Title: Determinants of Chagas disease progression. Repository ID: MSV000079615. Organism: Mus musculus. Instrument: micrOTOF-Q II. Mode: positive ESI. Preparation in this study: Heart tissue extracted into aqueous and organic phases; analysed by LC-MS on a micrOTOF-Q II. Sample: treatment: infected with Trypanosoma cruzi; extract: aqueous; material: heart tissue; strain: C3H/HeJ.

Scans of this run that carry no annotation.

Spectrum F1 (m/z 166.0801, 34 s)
[120.0824] 100
[103.0562] 50
[104.0589] 14
[121.0868] 7
[93.0700] 3
[91.0539] 3
[102.0496] 2

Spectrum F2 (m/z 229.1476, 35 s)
[142.0877] 100
[114.0574] 24
[143.0889] 16
[124.0785] 7
[96.0804] 7
[98.0602] 5
[116.0737] 5
[115.0608] 2
[170.0797] 2
[90.9481] 2
[137.0444] 2

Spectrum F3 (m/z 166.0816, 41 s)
[120.0828] 100
[103.0569] 39
[121.0826] 11
[91.0539] 6
[93.0715] 4
[104.0601] 3
[118.0675] 2

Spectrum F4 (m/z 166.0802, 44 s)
[120.0819] 100
[103.0558] 69
[121.0840] 13
[91.0525] 8
[107.0514] 6
[93.0678] 5
[104.0595] 4
[118.0652] 3
[94.0701] 3

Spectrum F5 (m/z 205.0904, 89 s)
[118.0681] 100
[143.0741] 35
[146.0606] 33
[144.0799] 32
[132.0800] 17
[117.0585] 15
[142.0671] 13
[170.0609] 13
[130.0685] 12
[115.0557] 11
[119.0696] 10
[91.0538] 9
[147.0621] 7
[159.0939] 5
[131.0749] 5
[155.0571] 4
[188.0754] 4
[116.0583] 4

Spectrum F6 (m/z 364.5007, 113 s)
[110.0715] 100
[120.0819] 77
[288.1451] 47
[255.1468] 33
[284.1245] 33
[260.1472] 28
[235.1132] 28
[289.1572] 26
[156.0782] 26
[141.1021] 23
[268.1627] 18
[292.1568] 14
[169.1024] 11
[212.1154] 9
[111.0755] 8
[224.9739] 8
[272.1258] 8
[300.1472] 7

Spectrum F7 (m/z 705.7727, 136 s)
[129.1032] 100
[120.0836] 31
[240.1294] 24
[244.1317] 18
[110.0758] 16
[213.0925] 16
[226.1230] 16
[569.2526] 15
[167.0841] 14
[426.1971] 14
[219.0885] 13
[352.1460] 13
[130.1057] 12
[185.0933] 12
[391.1902] 11
[530.1880] 11
[268.1656] 11
[326.1676] 11

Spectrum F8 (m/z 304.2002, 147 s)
[144.1030] 100
[227.1334] 69
[97.1037] 30
[245.1366] 27
[85.0265] 22

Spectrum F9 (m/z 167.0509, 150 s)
[151.0263] 100
[133.0149] 64
[115.0029] 21
[152.0267] 13
[135.0152] 6
[153.0259] 5
[134.0196] 4
[138.9866] 4
[122.9915] 3
[149.0474] 3
[125.0788] 3

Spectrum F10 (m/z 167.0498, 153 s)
[151.0258] 100
[133.0158] 31
[134.0164] 12
[149.0404] 9
[120.0822] 8
[104.9788] 6

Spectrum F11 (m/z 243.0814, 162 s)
[198.0676] 100
[172.0878] 82
[216.0801] 44
[170.0718] 41
[145.0767] 30
[130.0685] 12
[103.0531] 10
[200.0771] 9
[173.0883] 9
[157.0656] 7
[199.0695] 7
[118.0650] 6
[104.0602] 5
[217.0752] 5
[171.0772] 4
[190.0935] 4
[201.0885] 4
[116.0443] 4

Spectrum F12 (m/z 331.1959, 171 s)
[329.2011] 100

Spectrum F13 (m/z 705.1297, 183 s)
[129.1035] 100
[668.9076] 74
[260.1093] 71
[654.3724] 49
[669.4142] 46
[373.1933] 43
[642.6570] 37
[525.9873] 35
[642.8886] 35
[604.3869] 33
[187.1429] 33
[654.1232] 32
[215.1426] 31
[602.6786] 31
[642.7609] 31
[653.8708] 29
[604.8859] 26
[483.2886] 25

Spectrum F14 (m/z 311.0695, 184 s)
[156.0793] 100
[108.0459] 55
[245.1062] 28
[92.0505] 25
[154.0626] 18
[156.0129] 16
[218.0244] 14
[173.0597] 13
[230.0813] 11
[157.0790] 7
[141.0549] 6
[127.0517] 6
[109.0477] 5
[125.0598] 5
[155.0690] 5
[110.0603] 3
[126.0673] 3
[246.1084] 3

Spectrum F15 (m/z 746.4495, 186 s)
[129.1051] 100
[120.0835] 63
[136.0770] 41
[130.1042] 33
[244.1345] 33
[331.1617] 33
[226.1193] 25
[325.1891] 20
[265.1234] 19
[314.1342] 18
[199.1089] 18
[372.1847] 16
[277.1238] 16
[240.1378] 15
[355.1591] 15
[391.1924] 14
[181.1037] 14
[371.2157] 14

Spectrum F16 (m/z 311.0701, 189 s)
[156.0781] 100
[108.0456] 78
[245.1073] 46
[92.0502] 33
[173.0591] 25
[218.0232] 25
[230.0845] 19
[156.0142] 15
[154.0623] 15
[246.1062] 12
[141.0553] 8
[157.0773] 7
[155.0699] 7
[126.0649] 5
[236.0359] 5
[93.0539] 5
[110.0606] 4
[229.0658] 4

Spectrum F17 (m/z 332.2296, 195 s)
[255.1574] 100
[273.1659] 64
[144.1011] 62
[85.0262] 40
[204.1295] 31
[146.0532] 22
[288.1607] 22
[86.0435] 18
[162.1167] 17
[103.0373] 16

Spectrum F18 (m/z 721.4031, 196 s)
[110.0745] 100
[129.1031] 59
[120.0831] 33
[226.1463] 32
[245.0757] 27
[301.1747] 24
[231.1180] 23
[468.2893] 22
[267.1113] 21
[500.2931] 20
[471.2343] 20
[201.1202] 19
[308.1686] 19
[326.1768] 19
[283.1746] 18
[294.1868] 18
[127.0825] 17
[223.1561] 17

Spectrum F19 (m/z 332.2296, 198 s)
[255.1572] 100
[85.0273] 59
[145.0455] 29
[204.1302] 20

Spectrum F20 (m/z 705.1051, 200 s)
[120.0839] 100
[482.2679] 88
[129.1030] 73
[110.0743] 56
[143.0791] 42
[696.3705] 31
[666.8787] 28
[665.5534] 27
[597.3069] 27
[665.3572] 27
[665.7052] 26
[596.0120] 26
[261.1511] 25
[667.3712] 25
[284.1670] 24
[211.1439] 23
[494.2684] 22
[201.1181] 21

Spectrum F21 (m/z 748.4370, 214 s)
[110.0723] 100
[129.1025] 88
[136.0765] 70
[120.0830] 59
[235.1150] 19
[195.0913] 15
[178.1353] 13
[201.1248] 13
[130.0996] 13
[227.1082] 13
[283.1472] 13
[217.1283] 13
[226.1248] 13
[141.1051] 12
[169.1027] 12
[298.1613] 12
[286.1397] 11
[341.2000] 11

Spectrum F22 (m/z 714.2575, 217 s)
[120.0821] 100
[129.1016] 93
[110.0726] 89
[443.2545] 43
[654.3563] 41
[159.0913] 32
[568.2647] 30
[258.1441] 29
[632.3434] 28
[141.1007] 25
[553.3072] 23
[666.5856] 23
[594.2921] 23
[623.3124] 23
[637.3370] 22
[226.1099] 22
[237.1308] 22
[655.3666] 21

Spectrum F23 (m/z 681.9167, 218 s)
[110.0707] 100
[120.0817] 79
[129.1001] 74
[136.0716] 34
[258.1479] 22
[450.2600] 21
[159.0874] 20
[235.1105] 20
[558.2756] 19
[374.1828] 18
[658.3251] 18
[231.1216] 17
[398.2197] 17
[212.1152] 16
[213.0912] 16
[226.1192] 16
[259.0942] 16
[132.0774] 16

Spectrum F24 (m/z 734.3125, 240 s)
[120.0825] 100
[129.1023] 71
[159.0926] 33
[136.0739] 25
[215.1339] 24
[231.1268] 23
[121.0826] 20
[155.1147] 20
[226.1192] 20
[143.1174] 19
[141.0978] 19
[212.1056] 19
[110.0740] 18
[283.1437] 18
[103.0563] 17
[203.1168] 17
[600.3164] 16
[377.1877] 15

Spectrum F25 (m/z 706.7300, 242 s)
[120.0815] 100
[129.1015] 92
[136.0771] 62
[159.0938] 54
[130.0641] 49
[231.1212] 42
[110.0711] 40
[132.0832] 31
[243.1297] 25
[590.9651] 19
[217.1170] 17
[537.3120] 17
[226.1498] 17
[601.3041] 17
[143.1094] 16
[140.0838] 16
[245.1225] 16
[514.2828] 16

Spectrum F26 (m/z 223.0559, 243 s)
[209.0117] 100
[191.0021] 94
[207.0330] 75
[210.0154] 24
[208.0339] 21
[211.0072] 15
[192.0022] 12
[169.0340] 10
[176.9862] 7
[192.9950] 6
[189.0215] 6

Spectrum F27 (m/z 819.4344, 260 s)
[129.1030] 100
[120.0809] 65
[110.0729] 46
[159.0884] 27
[136.0786] 26
[226.1255] 20
[240.1347] 18
[104.0513] 17
[102.0541] 16
[130.0659] 16
[231.1074] 15
[263.0967] 14
[185.1009] 14
[740.3918] 14
[282.1426] 13
[197.1616] 13
[186.0937] 12
[315.1807] 12

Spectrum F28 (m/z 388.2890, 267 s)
[229.1074] 100
[311.2263] 49
[230.1140] 45
[144.1023] 44
[231.1227] 39
[386.1260] 32
[85.0278] 27
[145.0481] 17
[329.2292] 16
[312.2281] 16
[311.0919] 13
[215.0960] 12
[209.1909] 10
[202.0988] 10
[97.0973] 8
[339.9356] 7
[153.1085] 7
[103.0367] 6

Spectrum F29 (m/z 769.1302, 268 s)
[129.1031] 100
[120.0804] 77
[136.0787] 43
[110.0722] 33
[159.0921] 28
[111.0738] 20
[258.1088] 17
[270.1352] 17
[284.1564] 17
[102.0579] 16
[184.0733] 16
[141.1023] 15
[296.1340] 15
[142.0705] 14
[212.0990] 14
[227.0968] 14
[186.1122] 13
[251.1159] 13

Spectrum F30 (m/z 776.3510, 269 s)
[129.1040] 100
[120.0803] 58
[159.0900] 51
[136.0755] 43
[110.0710] 39
[215.1416] 24
[245.1275] 23
[240.1320] 22
[231.1109] 22
[201.1164] 21
[199.1068] 21
[450.2444] 20
[157.0991] 20
[228.1322] 20
[669.3720] 19
[370.1313] 18
[356.2152] 18
[249.1292] 18
